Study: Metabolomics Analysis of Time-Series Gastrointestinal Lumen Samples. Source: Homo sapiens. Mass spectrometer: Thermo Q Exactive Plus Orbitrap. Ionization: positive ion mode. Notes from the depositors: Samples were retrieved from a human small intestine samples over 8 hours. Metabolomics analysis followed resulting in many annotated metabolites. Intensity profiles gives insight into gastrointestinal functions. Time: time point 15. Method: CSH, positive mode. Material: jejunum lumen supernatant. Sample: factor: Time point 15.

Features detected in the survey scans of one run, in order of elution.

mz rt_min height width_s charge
1077.0218 11.31 1.6e5 4 -
391.2562 11.31 1.5e5 5 -
159.0272 11.31 1.3e5 7 -
752.7305 11.31 1.2e5 5 -
602.8621 11.31 1.2e5 3 -
1025.8344 11.32 6.9e5 11 -
1354.2411 11.32 4.5e5 6 -
1349.2870 11.32 3.3e5 4 1
1046.8948 11.32 2.7e5 5 1
717.5973 11.32 2.7e5 8 1
780.7618 11.32 2.0e5 5 1
299.2745 11.32 1.5e5 2 -
747.6103 11.33 3.5e5 5 1
214.0647 11.33 2.4e5 3 -
214.1175 11.33 2.0e5 7 -
220.0518 11.33 1.7e5 7 -
1091.9608 11.33 2.5e5 11 1
698.6752 11.34 6.4e5 5 1
1048.9048 11.34 2.7e5 11 -
1076.0185 11.34 2.3e5 4 -
766.7463 11.34 2.1e5 5 1
545.5102 11.34 2.1e5 4 1
213.2289 11.34 2.1e5 4 -
214.9575 11.34 2.0e5 5 -
723.6791 11.34 1.2e5 3 -
1355.2461 11.35 3.8e5 5 1
214.0714 11.35 3.3e5 13 -
670.6521 11.35 2.4e5 3 1
1105.9759 11.35 1.8e5 7 1
1051.8496 11.35 1.6e5 4 -
1023.8876 11.35 1.4e5 3 -
391.3158 11.35 1.3e5 5 -
844.7947 11.36 5.5e5 5 1
1090.9577 11.36 2.8e5 11 -
1027.8400 11.36 2.3e5 9 -
878.8201 11.36 1.3e5 2 -
1007.9028 11.36 1.2e5 3 -
422.8837 11.37 2.3e5 12 -
409.3844 11.37 2.1e5 9 1
849.7487 11.39 1.5e5 5 1
159.0272 11.39 1.4e5 14 -
1026.8380 11.40 4.9e5 9 -
1104.9720 11.40 2.1e5 11 -
237.0771 11.40 1.7e5 4 -
217.1057 11.40 1.5e5 5 -
540.8916 11.42 6.5e5 211 -
490.8715 11.42 1.9e5 6 -
304.2623 11.42 1.5e5 3 -
760.8255 11.42 1.3e5 3 -
214.1452 11.42 6.7e5 9 -
294.9401 11.42 4.5e5 210 -
744.8544 11.42 2.0e5 24 -
214.0365 11.43 4.8e5 5 -
535.4574 11.44 1.2e5 4 -
466.3817 11.44 1.2e5 3 -
158.0200 11.45 1.3e5 6 -
548.4694 11.45 1.3e5 3 -
158.9647 11.46 5.0e5 252 -
140.9977 11.46 1.2e5 14 -
420.8866 11.46 6.3e5 208 -
548.8306 11.46 1.2e5 7 -
369.3535 11.47 6.9e5 4 1
1432.2888 11.47 5.2e5 4 1
743.6138 11.47 3.5e5 5 1
1380.2564 11.47 2.3e5 4 -
1428.3361 11.47 1.4e5 4 -
214.1507 11.48 6.2e5 3 -
750.7156 11.48 5.7e5 3 1
142.0043 11.48 3.7e5 3 -
676.8668 11.48 2.8e5 27 -
530.8628 11.48 2.6e5 47 -
766.7463 11.48 2.3e5 3 1
718.8552 11.48 1.5e5 2 -
1382.2627 11.48 1.2e5 4 -
153.1392 11.49 3.6e5 126 -
447.9057 11.49 1.3e5 6 -
214.0358 11.51 5.8e5 2 -
771.7023 11.51 2.0e5 5 -
339.3467 11.51 1.6e5 2 -
1408.2861 11.51 1.6e5 2 1
844.8020 11.51 1.2e5 4 -
172.2067 11.52 3.3e5 169 -
379.9181 11.52 1.3e5 9 -
534.8744 11.52 1.3e5 9 -
372.0480 11.52 1.2e5 3 -
186.2225 11.54 2.0e5 20 -
703.6393 11.55 2.8e5 5 1
214.0647 11.55 1.8e5 6 -
196.1810 11.55 1.8e5 14 -
214.9579 11.56 1.9e5 11 -
213.2288 11.56 1.8e5 4 -
394.2943 11.56 1.2e5 2 -
472.9039 11.57 7.2e5 204 -
214.0366 11.57 5.3e5 2 -
214.1164 11.58 2.4e5 7 -
187.0583 11.58 2.3e5 28 -
910.8398 11.59 1.7e5 4 1
624.8512 11.60 1.4e5 5 -
915.7958 11.60 1.2e5 5 1
214.1448 11.61 6.0e5 6 -
786.8428 11.61 1.2e5 3 -
225.2101 11.61 4.5e5 25 -
214.0714 11.61 3.7e5 13 -
880.8349 11.61 2.0e5 5 -
702.8660 11.61 1.9e5 13 -
214.1476 11.62 8.1e5 12 -
142.0043 11.62 4.2e5 5 -
196.1597 11.63 1.8e5 9 -
600.8481 11.63 1.2e5 3 -
138.1283 11.64 1.8e5 4 -
258.1508 11.64 1.7e5 10 -
885.7907 11.64 1.6e5 4 1
318.2418 11.65 3.8e5 26 -
239.2256 11.65 3.1e5 24 -
412.8551 11.65 1.3e5 3 -
157.9907 11.66 1.2e5 13 -
217.1057 11.67 2.1e5 7 -
291.2443 11.67 1.6e5 6 -
321.2608 11.67 1.3e5 4 -
139.1235 11.68 7.5e5 2 -
198.1814 11.68 2.9e5 1 -
252.0468 11.68 2.0e5 12 -
498.9030 11.69 3.4e5 105 -
803.5465 11.69 2.7e5 11 1
237.0769 11.69 1.9e5 13 -
334.2366 11.69 1.8e5 10 -
352.2476 11.69 1.6e5 4 -
666.8379 11.69 1.4e5 3 -
429.2419 11.70 7.7e5 16 1
320.2574 11.70 5.6e5 25 -
336.2521 11.70 3.4e5 19 -
449.3391 11.70 3.0e5 23 1
692.8374 11.70 2.5e5 17 -
173.0792 11.70 1.7e5 4 -
854.8304 11.70 1.2e5 4 -
304.2623 11.70 2.2e5 5 -
211.1945 11.70 2.1e5 19 -
167.1550 11.71 1.9e5 7 -
776.8144 11.71 1.2e5 5 -
227.2073 11.72 1.5e5 13 -
546.8334 11.73 1.7e5 5 -
198.1968 11.73 1.5e5 19 -
422.3282 11.73 1.4e5 5 -
180.1027 11.73 1.4e5 3 -
215.1058 11.73 1.3e5 9 -
436.3283 11.73 2.4e5 48 -
196.1810 11.73 1.7e5 12 -
160.0150 11.73 1.5e5 5 -
214.0576 11.73 1.4e5 3 -
142.0044 11.75 3.7e5 5 -
209.2021 11.75 2.1e5 10 -
481.4000 11.75 1.5e5 3 -
450.3594 11.76 3.1e5 78 -
1410.3024 11.76 2.0e5 3 1
214.0645 11.76 1.5e5 8 -
410.8579 11.77 1.9e5 9 -
243.9426 11.77 1.7e5 7 -
548.4696 11.77 1.6e5 5 -
1119.9334 11.77 1.4e5 4 1
164.1370 11.77 1.3e5 4 -
214.0679 11.77 2.4e5 23 -
292.2274 11.77 1.2e5 4 -
315.2113 11.78 3.0e5 38 -
398.3871 11.78 2.5e5 4 -
494.4132 11.79 5.7e5 65 -
1406.3508 11.79 2.0e5 2 -
384.3683 11.79 1.8e5 2 -
534.4538 11.80 2.1e5 9 -
737.6976 11.80 1.9e5 4 -
394.2946 11.80 1.7e5 6 -
131.0860 11.81 2.6e5 4 -
148.1207 11.81 2.0e5 4 -
181.4222 11.82 7.5e5 4 -
159.2604 11.82 6.7e5 4 -
745.6288 11.82 4.9e5 8 -
247.2429 11.82 4.5e5 4 -
159.1531 11.82 4.0e5 4 -
750.7145 11.82 3.2e5 4 -
357.8346 11.82 3.1e5 4 2
159.1174 11.82 2.9e5 4 -
163.1487 11.82 2.7e5 3 -
159.2645 11.82 2.3e5 4 -
259.2431 11.83 7.2e5 4 1
780.7619 11.83 5.9e5 5 1
181.4273 11.83 4.9e5 4 -
738.7110 11.83 3.6e5 3 -
159.0416 11.83 3.6e5 4 -
245.2274 11.83 3.0e5 3 -
724.3385 11.83 2.9e5 4 -
140.9978 11.83 1.8e5 6 -
193.1958 11.83 1.4e5 4 -
766.7468 11.83 1.3e5 4 -
197.1682 11.83 1.2e5 9 -
229.1961 11.83 6.0e5 4 -
751.7116 11.83 5.7e5 4 -
236.1685 11.83 5.0e5 5 -
216.0805 11.83 1.4e5 8 -
287.2746 11.84 7.8e5 4 -
133.1016 11.84 7.6e5 3 -
219.2115 11.84 7.1e5 4 -
233.2274 11.84 7.0e5 3 -
273.2588 11.84 6.5e5 4 -
313.2902 11.84 6.1e5 3 -
189.1644 11.84 6.1e5 3 -
371.3172 11.84 5.9e5 5 -
215.1801 11.84 5.8e5 4 -
201.1644 11.84 5.3e5 3 -
217.1957 11.84 4.7e5 4 -
386.3797 11.84 4.2e5 4 -
299.2744 11.84 3.7e5 3 -
285.2587 11.84 3.7e5 3 -
205.1958 11.84 3.7e5 4 -
725.0522 11.84 3.5e5 4 -
145.1017 11.84 3.2e5 3 -
271.2428 11.84 3.0e5 5 -
176.1522 11.84 2.9e5 4 -
128.0625 11.84 2.6e5 4 -
301.2902 11.84 2.6e5 2 -
179.1801 11.84 1.6e5 4 -
241.1959 11.84 1.6e5 2 -
129.0702 11.84 1.3e5 4 -
447.3485 11.85 6.3e5 12 -
358.0849 11.85 3.8e5 4 -
258.0986 11.85 3.4e5 6 -
214.1507 11.86 6.2e5 5 -
214.1062 11.86 5.3e5 42 -
214.0644 11.86 2.0e5 4 -
409.3847 11.87 2.9e5 3 -
350.2553 11.87 1.8e5 9 -
232.1147 11.87 1.5e5 4 -
448.3521 11.88 2.0e5 16 -
917.8129 11.88 1.7e5 2 -
302.1414 11.88 1.6e5 8 -
288.9233 11.89 2.5e5 9 -
198.9576 11.89 1.7e5 6 -
600.8481 11.90 1.4e5 4 -
356.9108 11.90 1.2e5 5 -
415.2742 11.91 2.8e5 17 -
438.3501 11.91 2.4e5 20 -
214.0355 11.91 8.0e5 8 -
472.4381 11.91 1.5e5 4 -
142.0044 11.92 4.2e5 3 -
130.1617 11.92 2.4e5 5 -
214.1162 11.92 1.5e5 4 -
252.0468 11.92 1.3e5 7 -
743.6719 11.93 2.0e5 2 -
676.8664 11.94 1.8e5 5 -
481.2553 11.95 1.5e5 4 -
214.0649 11.95 1.8e5 7 -
744.8547 11.96 1.3e5 5 -
1193.0408 11.97 1.8e5 3 1
466.3812 11.97 1.2e5 3 -
142.0043 11.97 4.5e5 3 -
692.8374 11.97 1.8e5 8 -
258.1508 11.97 1.5e5 5 -
334.2365 11.97 1.4e5 4 -
318.2418 11.98 2.3e5 17 -
214.0601 11.98 1.4e5 4 -
217.1057 11.98 1.3e5 8 -
336.2523 11.99 3.0e5 17 -
215.1058 11.99 1.4e5 5 -
530.8627 12.00 2.3e5 19 -
214.1096 12.00 4.1e5 20 -
429.2418 12.00 3.5e5 13 1
1127.0670 12.00 2.6e5 3 1
214.1163 12.00 1.4e5 4 -
214.1448 12.01 6.7e5 5 -
320.2575 12.01 4.6e5 25 -
757.6863 12.03 1.9e5 3 1
752.7308 12.03 2.5e5 3 1
214.1207 12.03 1.4e5 5 -
409.3845 12.04 7.9e5 3 1
822.8099 12.04 1.2e5 2 -
160.0150 12.05 1.7e5 3 -
125.1078 12.06 7.8e5 77 -
304.2622 12.07 1.4e5 4 -
352.2475 12.07 1.3e5 6 -
166.1596 12.07 1.2e5 8 -
760.8283 12.08 2.7e5 3 1
980.9184 12.08 1.8e5 2 1
214.0590 12.08 1.6e5 9 -
478.4309 12.08 1.4e5 7 -
764.5757 12.08 1.3e5 4 -
214.1245 12.08 1.2e5 4 -
341.3178 12.09 1.7e5 4 -
391.3159 12.09 1.7e5 9 -
682.8084 12.09 1.5e5 13 -
159.0271 12.09 1.4e5 3 -
198.1776 12.11 3.2e5 31 -
1195.1298 12.12 3.2e5 2 1
343.3334 12.12 1.9e5 17 -
138.1283 12.12 1.7e5 3 -
257.1693 12.12 1.5e5 13 -
130.1652 12.12 1.3e5 4 -
256.0473 12.13 1.4e5 4 -
142.1596 12.14 1.5e5 6 -
372.3207 12.15 1.4e5 4 -
122.0969 12.15 1.4e5 12 -
142.0044 12.16 4.9e5 23 -
450.3594 12.16 3.9e5 47 -
198.1968 12.16 1.6e5 16 -
409.3844 12.17 2.8e5 3 -
214.1062 12.18 6.3e5 23 -
220.0519 12.18 1.9e5 12 -
372.0480 12.18 1.7e5 8 -
385.3806 12.19 5.8e5 37 -
298.2752 12.19 3.5e5 39 -
280.1638 12.19 1.6e5 3 -
764.5769 12.19 1.4e5 4 -
191.0713 12.19 1.3e5 6 -
549.4729 12.19 1.3e5 12 -
520.4379 12.19 1.2e5 10 -
356.3287 12.19 1.2e5 14 -
243.9426 12.20 1.6e5 4 -
281.2681 12.21 2.8e5 38 -
401.3754 12.21 2.6e5 13 -
156.1390 12.21 1.5e5 2 -
359.3284 12.21 1.4e5 3 -
214.1131 12.21 2.8e5 4 -
196.1810 12.21 2.1e5 15 -
391.3158 12.21 2.1e5 3 -
158.0353 12.21 2.0e5 20 -
422.3283 12.21 1.7e5 3 -
130.1662 12.21 1.6e5 3 -
682.8095 12.21 1.3e5 6 -
256.2645 12.22 1.8e5 2 -
197.1682 12.22 1.3e5 9 -
261.1499 12.22 1.3e5 3 -
218.0853 12.23 2.3e5 23 -
478.4310 12.23 1.5e5 17 -
155.1549 12.24 2.0e5 6 -
254.2490 12.24 1.9e5 3 -
172.1339 12.24 1.9e5 3 -
121.0289 12.24 1.6e5 17 -
196.1598 12.24 1.6e5 10 -
415.3911 12.25 2.2e5 6 -
152.1440 12.25 1.3e5 8 -
228.2335 12.25 1.2e5 17 -
232.1149 12.25 1.2e5 17 -
292.2280 12.26 1.4e5 4 -
339.3466 12.27 2.5e5 20 -
645.5633 12.27 2.4e5 2 -
223.2175 12.27 1.5e5 5 -
282.2231 12.27 1.5e5 2 -
362.0188 12.27 1.4e5 12 -
402.8262 12.27 1.2e5 8 -
301.1956 12.28 6.1e5 49 -
160.0150 12.28 1.8e5 9 -
201.0590 12.28 1.6e5 6 -
198.1971 12.28 1.4e5 4 -
252.2333 12.29 1.5e5 5 -
212.0753 12.30 5.1e5 54 -
188.0545 12.30 5.1e5 47 -
367.3373 12.30 7.8e5 2 1
647.5794 12.30 2.5e5 2 -
342.8701 12.30 2.0e5 20 -
673.5945 12.30 1.8e5 2 -
206.8947 12.30 1.6e5 8 -
302.1990 12.30 1.5e5 5 -
208.8921 12.30 1.3e5 25 -
214.0714 12.31 4.1e5 44 -
130.1539 12.31 1.4e5 5 -
263.2381 12.31 1.4e5 9 -
140.9978 12.31 1.3e5 6 -
315.2113 12.32 4.8e5 43 -
399.3963 12.32 4.0e5 43 -
294.2441 12.32 3.4e5 39 -
213.2287 12.32 2.3e5 9 -
501.4106 12.32 1.9e5 3 -
209.0815 12.32 1.4e5 4 -
470.8137 12.32 1.3e5 5 -
383.3648 12.33 7.3e5 38 -
548.4695 12.33 2.8e5 28 -
241.2230 12.33 2.4e5 31 -
214.9575 12.33 2.2e5 11 -
1253.1698 12.33 2.1e5 2 1
279.2332 12.33 2.1e5 4 -
481.4004 12.33 2.0e5 9 -
458.4222 12.33 2.0e5 16 -
515.4261 12.33 1.9e5 3 -
399.3599 12.33 1.8e5 9 -
123.0993 12.33 1.7e5 38 -
472.4377 12.33 1.4e5 3 -
495.4157 12.33 1.4e5 5 -
354.3132 12.33 1.4e5 5 -
468.8168 12.33 1.3e5 8 -
314.2703 12.33 1.3e5 1 -
397.3807 12.33 7.1e5 31 1
279.1602 12.33 7.1e5 53 -
214.1506 12.33 5.9e5 4 -
395.3686 12.33 3.3e5 3 -
297.2631 12.33 2.8e5 39 -
210.0592 12.33 2.2e5 6 -
142.1233 12.33 1.3e5 3 -
400.8290 12.33 1.3e5 5 -
386.3839 12.34 1.5e5 11 -
283.2838 12.35 3.7e5 37 -
170.1181 12.35 1.5e5 4 -
268.2282 12.35 1.5e5 4 -
316.2147 12.35 1.4e5 4 -
